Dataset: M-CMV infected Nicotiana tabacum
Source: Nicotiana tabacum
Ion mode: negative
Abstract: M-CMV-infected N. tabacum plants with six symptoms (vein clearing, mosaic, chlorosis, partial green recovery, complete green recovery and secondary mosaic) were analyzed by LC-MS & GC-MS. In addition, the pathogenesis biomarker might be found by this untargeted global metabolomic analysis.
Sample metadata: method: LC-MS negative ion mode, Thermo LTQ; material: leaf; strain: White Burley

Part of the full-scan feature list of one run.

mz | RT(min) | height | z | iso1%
96.1 | 0.23 | 9.0e2 | - | -
178.2 | 0.32 | 9.9e2 | - | -
96.2 | 0.41 | 1.3e3 | - | -
222.4 | 0.48 | 9.2e2 | - | -
106.1 | 0.49 | 9.9e2 | - | -
228.3 | 0.52 | 1.2e3 | - | -
391.1 | 0.56 | 4.8e3 | 1 | 17
405.1 | 0.56 | 2.9e3 | - | -
407.1 | 0.56 | 1.7e3 | - | -
408.1 | 0.56 | 1.4e3 | - | -
427.1 | 0.57 | 3.3e3 | 1 | 7
409.1 | 0.57 | 3.1e3 | 1 | 26
638.3 | 0.57 | 2.5e3 | - | -
85.1 | 0.57 | 1.1e3 | - | -
211.0 | 0.57 | 1.0e3 | - | -
154.2 | 0.58 | 1.6e3 | - | -
294.7 | 0.60 | 4.0e3 | - | -
552.7 | 0.60 | 6.6e3 | - | -
390.1 | 0.60 | 5.9e3 | - | -
158.2 | 0.61 | 2.6e3 | - | -
347.9 | 0.61 | 5.0e3 | - | -
484.8 | 0.61 | 4.5e3 | - | -
142.1 | 0.61 | 4.2e3 | - | -
254.4 | 0.61 | 3.7e3 | - | -
481.8 | 0.62 | 5.9e3 | - | -
447.2 | 0.62 | 5.8e3 | - | -
802.2 | 0.62 | 5.3e3 | - | -
389.0 | 0.62 | 5.3e3 | - | -
241.0 | 0.62 | 4.6e3 | - | -
303.0 | 0.62 | 4.5e3 | - | -
328.2 | 0.62 | 4.4e3 | - | -
524.8 | 0.62 | 4.2e3 | - | -
533.9 | 0.62 | 4.1e3 | - | -
520.9 | 0.63 | 6.7e3 | - | -
393.9 | 0.63 | 6.6e3 | - | -
428.4 | 0.63 | 6.4e3 | - | -
536.8 | 0.63 | 6.3e3 | - | -
718.3 | 0.63 | 6.2e3 | - | -
329.0 | 0.63 | 6.2e3 | - | -
715.6 | 0.63 | 5.9e3 | - | -
644.0 | 0.63 | 5.9e3 | - | -
443.0 | 0.63 | 5.8e3 | - | -
530.9 | 0.63 | 5.8e3 | - | -
565.0 | 0.63 | 5.8e3 | - | -
940.6 | 0.63 | 5.8e3 | - | -
834.9 | 0.63 | 5.7e3 | - | -
637.0 | 0.63 | 5.7e3 | - | -
532.9 | 0.63 | 5.7e3 | - | -
769.6 | 0.63 | 5.7e3 | - | -
569.9 | 0.63 | 5.6e3 | - | -
420.9 | 0.63 | 5.6e3 | - | -
394.9 | 0.63 | 5.5e3 | - | -
765.9 | 0.63 | 5.4e3 | - | -
595.9 | 0.63 | 5.4e3 | - | -
860.1 | 0.63 | 5.2e3 | - | -
654.9 | 0.63 | 5.2e3 | - | -
676.9 | 0.63 | 5.1e3 | - | -
658.6 | 0.63 | 5.1e3 | - | -
713.8 | 0.63 | 4.9e3 | - | -
522.9 | 0.63 | 4.9e3 | 1 | 50
407.1 | 0.63 | 4.8e3 | - | -
847.6 | 0.63 | 4.8e3 | - | -
626.8 | 0.63 | 4.7e3 | - | -
204.1 | 0.63 | 4.7e3 | - | -
789.6 | 0.63 | 4.6e3 | - | -
421.9 | 0.63 | 4.6e3 | - | -
634.8 | 0.63 | 4.6e3 | - | -
594.6 | 0.63 | 4.6e3 | - | -
495.9 | 0.63 | 4.5e3 | - | -
498.1 | 0.63 | 4.5e3 | - | -
353.0 | 0.63 | 4.4e3 | - | -
695.1 | 0.63 | 4.3e3 | - | -
564.0 | 0.63 | 4.2e3 | - | -
609.0 | 0.63 | 4.2e3 | - | -
526.9 | 0.63 | 4.1e3 | - | -
509.0 | 0.63 | 4.1e3 | - | -
476.8 | 0.63 | 4.1e3 | - | -
485.1 | 0.63 | 4.0e3 | - | -
697.1 | 0.63 | 3.9e3 | - | -
863.5 | 0.63 | 3.8e3 | - | -
448.4 | 0.63 | 3.8e3 | - | -
631.9 | 0.63 | 3.7e3 | - | -
398.1 | 0.63 | 3.5e3 | - | -
177.0 | 0.63 | 3.4e3 | - | -
449.1 | 0.63 | 3.0e3 | - | -
686.9 | 0.64 | 6.4e3 | - | -
534.8 | 0.64 | 6.3e3 | - | -
435.0 | 0.64 | 5.6e3 | - | -
542.7 | 0.64 | 5.4e3 | - | -
866.4 | 0.64 | 5.3e3 | - | -
798.6 | 0.64 | 5.0e3 | - | -
450.9 | 0.64 | 4.9e3 | - | -
712.9 | 0.64 | 4.9e3 | - | -
653.7 | 0.64 | 4.8e3 | - | -
633.9 | 0.64 | 4.7e3 | - | -
587.8 | 0.64 | 4.5e3 | - | -
369.0 | 0.64 | 4.5e3 | - | -
708.8 | 0.64 | 4.4e3 | - | -
178.0 | 0.64 | 4.4e3 | - | -
728.0 | 0.64 | 4.3e3 | - | -
722.6 | 0.64 | 4.3e3 | - | -
514.9 | 0.64 | 4.2e3 | - | -
452.9 | 0.64 | 4.1e3 | - | -
763.7 | 0.64 | 4.1e3 | - | -
484.0 | 0.64 | 4.1e3 | - | -
831.1 | 0.64 | 4.0e3 | - | -
459.9 | 0.64 | 4.0e3 | - | -
707.8 | 0.64 | 3.9e3 | - | -
317.1 | 0.64 | 3.9e3 | - | -
647.5 | 0.64 | 3.9e3 | - | -
334.1 | 0.64 | 3.8e3 | - | -
709.9 | 0.64 | 3.8e3 | - | -
295.0 | 0.64 | 3.8e3 | - | -
752.6 | 0.64 | 3.8e3 | - | -
833.0 | 0.64 | 3.6e3 | 1 | 73
692.5 | 0.64 | 3.6e3 | - | -
472.9 | 0.64 | 3.6e3 | - | -
785.6 | 0.64 | 3.6e3 | - | -
577.8 | 0.64 | 3.5e3 | - | -
321.0 | 0.64 | 3.4e3 | - | -
205.0 | 0.64 | 3.3e3 | - | -
620.9 | 0.64 | 3.2e3 | - | -
397.0 | 0.64 | 2.5e3 | - | -
753.6 | 0.64 | 6.4e3 | - | -
781.9 | 0.64 | 6.2e3 | - | -
340.0 | 0.64 | 6.0e3 | - | -
844.3 | 0.64 | 5.8e3 | - | -
176.0 | 0.64 | 5.8e3 | - | -
920.8 | 0.64 | 5.7e3 | - | -
642.8 | 0.64 | 5.6e3 | - | -
678.8 | 0.64 | 5.5e3 | - | -
551.9 | 0.64 | 5.5e3 | - | -
439.9 | 0.64 | 5.4e3 | - | -
814.1 | 0.64 | 5.4e3 | - | -
776.8 | 0.64 | 5.3e3 | - | -
714.6 | 0.64 | 5.3e3 | - | -
473.8 | 0.64 | 5.2e3 | - | -
549.8 | 0.64 | 5.1e3 | - | -
477.9 | 0.64 | 5.1e3 | - | -
475.8 | 0.64 | 5.1e3 | - | -
735.6 | 0.64 | 5.0e3 | - | -
758.8 | 0.64 | 5.0e3 | - | -
644.8 | 0.64 | 4.9e3 | - | -
761.6 | 0.64 | 4.9e3 | - | -
550.9 | 0.64 | 4.8e3 | - | -
560.8 | 0.64 | 4.7e3 | - | -
676.3 | 0.64 | 4.7e3 | - | -
736.6 | 0.64 | 4.6e3 | - | -
771.8 | 0.64 | 4.6e3 | - | -
234.1 | 0.64 | 4.6e3 | - | -
541.7 | 0.64 | 4.5e3 | - | -
734.8 | 0.64 | 4.5e3 | - | -
673.9 | 0.64 | 4.3e3 | - | -
878.7 | 0.64 | 4.2e3 | 1 | 74
699.7 | 0.64 | 4.1e3 | - | -
748.5 | 0.64 | 4.0e3 | - | -
775.8 | 0.64 | 4.0e3 | - | -
646.1 | 0.64 | 4.0e3 | - | -
803.1 | 0.64 | 4.0e3 | - | -
724.6 | 0.64 | 3.7e3 | - | -
611.7 | 0.64 | 3.6e3 | - | -
983.0 | 0.64 | 3.5e3 | - | -
888.7 | 0.64 | 3.3e3 | - | -
872.0 | 0.64 | 3.2e3 | - | -
330.1 | 0.64 | 3.1e3 | - | -
932.6 | 0.64 | 3.0e3 | - | -
562.8 | 0.64 | 2.7e3 | - | -
916.6 | 0.64 | 2.3e3 | - | -
570.8 | 0.65 | 6.5e3 | - | -
639.0 | 0.65 | 6.4e3 | - | -
650.8 | 0.65 | 6.0e3 | - | -
741.7 | 0.65 | 5.9e3 | - | -
772.8 | 0.65 | 5.8e3 | - | -
764.8 | 0.65 | 5.8e3 | - | -
538.1 | 0.65 | 5.7e3 | - | -
739.8 | 0.65 | 5.7e3 | - | -
320.0 | 0.65 | 5.5e3 | - | -
460.9 | 0.65 | 5.2e3 | - | -
990.4 | 0.65 | 5.2e3 | - | -
547.8 | 0.65 | 5.1e3 | - | -
670.8 | 0.65 | 5.1e3 | - | -
738.3 | 0.65 | 5.0e3 | - | -
725.8 | 0.65 | 5.0e3 | 1 | 66
854.5 | 0.65 | 4.7e3 | - | -
745.8 | 0.65 | 4.7e3 | - | -
899.5 | 0.65 | 4.6e3 | 1 | 78
998.0 | 0.65 | 4.6e3 | - | -
638.0 | 0.65 | 4.5e3 | - | -
691.6 | 0.65 | 4.2e3 | - | -
784.7 | 0.65 | 4.2e3 | - | -
840.9 | 0.65 | 4.1e3 | - | -
720.3 | 0.65 | 4.1e3 | - | -
944.5 | 0.65 | 3.9e3 | - | -
839.5 | 0.65 | 3.9e3 | - | -
774.7 | 0.65 | 3.9e3 | - | -
716.7 | 0.65 | 3.8e3 | - | -
942.8 | 0.65 | 3.8e3 | - | -
862.7 | 0.65 | 3.7e3 | - | -
890.6 | 0.65 | 3.6e3 | - | -
951.4 | 0.65 | 3.4e3 | - | -
655.8 | 0.65 | 3.2e3 | - | -
955.5 | 0.65 | 3.2e3 | - | -
548.9 | 0.65 | 6.2e3 | - | -
700.7 | 0.65 | 6.2e3 | - | -
152.1 | 0.65 | 5.3e3 | - | -
804.6 | 0.65 | 5.1e3 | - | -
806.6 | 0.65 | 4.9e3 | - | -
797.8 | 0.65 | 4.6e3 | - | -
978.9 | 0.65 | 4.4e3 | - | -
687.4 | 0.65 | 4.4e3 | - | -
971.4 | 0.65 | 4.3e3 | - | -
799.5 | 0.65 | 4.1e3 | - | -
436.0 | 0.65 | 4.1e3 | - | -
909.7 | 0.65 | 4.0e3 | 1 | 81
970.5 | 0.65 | 4.0e3 | - | -
860.8 | 0.65 | 4.0e3 | - | -
868.5 | 0.65 | 3.9e3 | - | -
853.5 | 0.65 | 3.7e3 | - | -
672.2 | 0.65 | 3.6e3 | - | -
821.6 | 0.65 | 3.6e3 | - | -
832.1 | 0.65 | 3.4e3 | - | -
546.1 | 0.65 | 3.3e3 | - | -
812.1 | 0.65 | 3.2e3 | - | -
795.7 | 0.65 | 2.9e3 | - | -
817.4 | 0.65 | 2.9e3 | - | -
875.7 | 0.65 | 2.7e3 | - | -
487.9 | 0.66 | 6.7e3 | - | -
792.7 | 0.66 | 5.9e3 | - | -
826.8 | 0.66 | 5.7e3 | - | -
469.9 | 0.66 | 5.5e3 | - | -
864.8 | 0.66 | 5.3e3 | - | -
743.8 | 0.66 | 5.2e3 | 1 | 54
822.9 | 0.66 | 5.1e3 | - | -
470.9 | 0.66 | 5.1e3 | - | -
585.8 | 0.66 | 5.0e3 | - | -
855.7 | 0.66 | 4.6e3 | - | -
80.3 | 0.66 | 4.5e3 | - | -
710.8 | 0.66 | 4.2e3 | - | -
695.7 | 0.66 | 3.7e3 | - | -
952.5 | 0.66 | 3.6e3 | - | -
986.7 | 0.66 | 3.5e3 | - | -
894.5 | 0.66 | 3.3e3 | - | -
629.1 | 0.67 | 5.7e3 | 1 | 50
447.9 | 0.67 | 5.6e3 | - | -
729.0 | 0.67 | 5.3e3 | - | -
778.3 | 0.67 | 5.3e3 | - | -
791.4 | 0.67 | 5.2e3 | - | -
595.0 | 0.67 | 4.9e3 | - | -
938.7 | 0.67 | 4.6e3 | - | -
571.9 | 0.67 | 4.5e3 | - | -
880.9 | 0.67 | 4.2e3 | - | -
965.5 | 0.67 | 4.2e3 | - | -
918.5 | 0.67 | 4.1e3 | - | -
922.6 | 0.67 | 4.0e3 | - | -
693.9 | 0.67 | 4.0e3 | - | -
964.4 | 0.67 | 3.9e3 | - | -
815.0 | 0.67 | 3.9e3 | - | -
873.8 | 0.67 | 3.8e3 | - | -
442.0 | 0.67 | 3.6e3 | - | -
797.0 | 0.67 | 3.4e3 | - | -
503.9 | 0.68 | 6.3e3 | - | -
116.2 | 0.68 | 6.0e3 | - | -
380.2 | 0.68 | 6.0e3 | - | -
183.3 | 0.68 | 5.3e3 | - | -
781.4 | 0.68 | 4.2e3 | - | -
795.2 | 0.68 | 4.2e3 | - | -
344.1 | 0.68 | 4.0e3 | - | -
545.0 | 0.68 | 3.8e3 | - | -
889.7 | 0.68 | 3.4e3 | - | -
361.2 | 0.68 | 3.4e3 | - | -
780.3 | 0.68 | 3.4e3 | - | -
592.1 | 0.68 | 3.2e3 | - | -
528.9 | 0.68 | 2.7e3 | - | -
810.5 | 0.68 | 2.7e3 | - | -
221.0 | 0.68 | 6.5e3 | - | -
406.1 | 0.68 | 5.9e3 | - | -
307.9 | 0.68 | 5.2e3 | - | -
113.1 | 0.68 | 5.2e3 | - | -
394.1 | 0.68 | 5.1e3 | - | -
390.0 | 0.68 | 3.7e3 | - | -
582.1 | 0.68 | 3.7e3 | - | -
622.1 | 0.68 | 3.6e3 | 1 | 51
343.1 | 0.68 | 3.5e3 | - | -
432.1 | 0.68 | 3.4e3 | - | -
528.0 | 0.68 | 3.1e3 | - | -
693.1 | 0.68 | 3.1e3 | - | -
543.1 | 0.68 | 2.9e3 | - | -
578.2 | 0.68 | 2.3e3 | - | -
327.1 | 0.68 | 2.0e3 | - | -
363.0 | 0.69 | 4.5e3 | - | -
358.2 | 0.69 | 4.5e3 | - | -
318.8 | 0.69 | 4.2e3 | - | -
155.1 | 0.69 | 3.4e3 | - | -
376.4 | 0.69 | 3.2e3 | - | -
574.2 | 0.69 | 3.1e3 | - | -
773.4 | 0.69 | 2.9e3 | - | -
476.0 | 0.70 | 6.1e3 | - | -
382.1 | 0.70 | 5.4e3 | - | -
419.0 | 0.70 | 5.0e3 | - | -
576.1 | 0.70 | 4.6e3 | - | -
599.0 | 0.70 | 4.6e3 | 1 | 50
325.9 | 0.70 | 4.4e3 | - | -
307.2 | 0.70 | 4.3e3 | - | -
106.2 | 0.70 | 4.1e3 | - | -
777.2 | 0.70 | 3.6e3 | - | -
311.1 | 0.70 | 3.6e3 | - | -
584.4 | 0.70 | 3.5e3 | - | -
352.0 | 0.70 | 3.0e3 | - | -
313.0 | 0.70 | 2.6e3 | - | -
643.8 | 0.70 | 2.4e3 | - | -
561.3 | 0.70 | 2.4e3 | - | -
632.8 | 0.70 | 2.3e3 | - | -
652.6 | 0.70 | 2.1e3 | - | -
484.2 | 0.70 | 1.9e3 | - | -
681.1 | 0.70 | 1.8e3 | - | -
654.2 | 0.70 | 1.5e3 | - | -
972.0 | 0.70 | 1.3e3 | - | -
315.0 | 0.70 | 6.5e3 | - | -
321.2 | 0.70 | 6.3e3 | - | -
304.0 | 0.70 | 5.6e3 | - | -
228.1 | 0.70 | 4.9e3 | - | -
229.2 | 0.70 | 4.9e3 | - | -
281.0 | 0.70 | 4.1e3 | - | -
81.0 | 0.70 | 3.5e3 | - | -
503.3 | 0.70 | 3.2e3 | - | -
506.0 | 0.70 | 3.1e3 | - | -
497.1 | 0.70 | 3.0e3 | - | -
488.9 | 0.70 | 2.5e3 | - | -
621.1 | 0.70 | 2.4e3 | - | -
420.0 | 0.70 | 2.3e3 | - | -
214.2 | 0.70 | 2.3e3 | - | -
639.2 | 0.70 | 2.2e3 | - | -
587.0 | 0.70 | 1.5e3 | - | -
647.0 | 0.70 | 1.3e3 | - | -
207.2 | 0.71 | 5.0e3 | - | -
204.0 | 0.71 | 3.7e3 | - | -
194.1 | 0.71 | 2.9e3 | - | -
481.6 | 0.71 | 2.9e3 | - | -
345.0 | 0.71 | 2.1e3 | - | -
139.0 | 0.71 | 2.0e3 | - | -
490.1 | 0.71 | 2.0e3 | - | -
170.1 | 0.71 | 1.9e3 | - | -
310.1 | 0.71 | 1.9e3 | - | -
357.0 | 0.71 | 1.8e3 | - | -
481.1 | 0.71 | 1.5e3 | - | -
488.0 | 0.71 | 1.4e3 | - | -
540.0 | 0.71 | 1.4e3 | - | -
617.3 | 0.71 | 1.3e3 | - | -
154.1 | 0.72 | 4.8e3 | - | -
234.9 | 0.72 | 3.8e3 | - | -
605.5 | 0.72 | 2.6e3 | - | -
480.1 | 0.72 | 2.5e3 | - | -
300.2 | 0.72 | 2.5e3 | - | -
273.0 | 0.72 | 2.4e3 | - | -
462.9 | 0.72 | 2.3e3 | - | -
421.9 | 0.72 | 2.2e3 | - | -
198.0 | 0.72 | 2.2e3 | - | -
629.7 | 0.72 | 1.4e3 | - | -
256.8 | 0.73 | 6.0e3 | 1 | 28
360.8 | 0.73 | 4.9e3 | - | -
354.1 | 0.73 | 4.5e3 | - | -
212.1 | 0.73 | 4.3e3 | - | -
109.1 | 0.73 | 2.7e3 | - | -
392.0 | 0.73 | 2.5e3 | - | -
398.7 | 0.73 | 2.4e3 | - | -
423.9 | 0.73 | 2.3e3 | - | -
202.0 | 0.73 | 2.1e3 | - | -
182.1 | 0.73 | 2.1e3 | - | -
340.2 | 0.73 | 2.1e3 | - | -
408.1 | 0.73 | 1.6e3 | - | -
384.0 | 0.73 | 1.5e3 | - | -
648.5 | 0.73 | 1.3e3 | - | -
457.5 | 0.73 | 1.1e3 | - | -
299.0 | 0.73 | 4.7e3 | - | -
256.3 | 0.73 | 4.5e3 | - | -
393.0 | 0.73 | 3.9e3 | - | -
318.1 | 0.73 | 3.8e3 | - | -
98.1 | 0.73 | 3.4e3 | - | -
492.0 | 0.73 | 2.6e3 | - | -
377.0 | 0.73 | 2.6e3 | - | -
471.1 | 0.73 | 2.1e3 | - | -
609.3 | 0.73 | 1.2e3 | - | -
172.2 | 0.74 | 2.7e3 | - | -
297.0 | 0.74 | 2.3e3 | - | -
514.3 | 0.74 | 2.0e3 | - | -
290.1 | 0.74 | 1.9e3 | - | -
463.9 | 0.74 | 1.8e3 | - | -
644.9 | 0.74 | 1.2e3 | - | -
676.4 | 0.74 | 1.1e3 | - | -
657.8 | 0.74 | 8.0e2 | - | -
552.2 | 0.75 | 3.8e3 | - | -
535.0 | 0.75 | 3.7e3 | - | -
537.0 | 0.75 | 2.8e3 | - | -
624.1 | 0.75 | 2.1e3 | 1 | 51
499.0 | 0.75 | 2.0e3 | - | -
495.1 | 0.75 | 1.9e3 | - | -
459.1 | 0.75 | 1.8e3 | - | -
539.1 | 0.75 | 1.7e3 | - | -
655.9 | 0.75 | 1.6e3 | - | -
853.4 | 0.75 | 1.5e3 | 1 | 75
